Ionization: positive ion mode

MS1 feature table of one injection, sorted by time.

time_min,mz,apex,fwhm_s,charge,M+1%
15.05,553.419,4.2e1,8,-,-
15.05,730.566,4.0e1,4,-,-
15.06,284.906,8.0e1,9,-,-
15.06,401.282,6.4e1,18,-,-
15.06,153.949,5.4e1,40,-,-
15.06,462.385,5.1e1,8,-,-
15.06,174.956,5.1e1,18,-,-
15.06,582.587,4.7e1,4,1,50
15.06,601.510,4.4e1,4,-,-
15.06,283.273,4.0e1,5,-,-
15.06,377.308,3.7e1,2,-,-
15.06,539.532,3.6e1,5,-,-
15.07,592.559,6.9e1,16,-,-
15.07,559.479,5.2e1,14,-,-
15.07,650.635,4.4e1,4,-,-
15.07,141.921,3.8e1,12,-,-
15.07,371.266,3.4e1,5,-,-
15.08,466.422,1.1e2,8,-,-
15.08,423.341,9.5e1,22,-,-
15.08,438.377,8.8e1,13,-,-
15.08,556.449,8.4e1,5,-,-
15.08,578.548,8.2e1,3,-,-
15.08,557.455,7.8e1,8,-,-
15.08,502.421,7.3e1,20,-,-
15.08,453.399,6.9e1,3,-,-
15.08,473.364,6.2e1,7,-,-
15.08,429.307,4.5e1,11,-,-
15.08,644.496,4.4e1,4,-,-
15.09,484.375,1.3e2,38,-,-
15.09,424.361,8.4e1,19,-,-
15.09,419.331,8.3e1,9,-,-
15.09,474.384,4.4e1,9,-,-
15.09,336.316,3.4e1,4,-,-
15.09,176.951,3.1e1,20,-,-
15.09,520.475,1.3e2,15,-,-
15.09,536.496,9.4e1,3,-,-
15.09,505.434,7.7e1,12,-,-
15.09,537.492,7.0e1,5,-,-
15.09,144.981,6.9e1,10,-,-
15.09,545.461,6.1e1,5,-,-
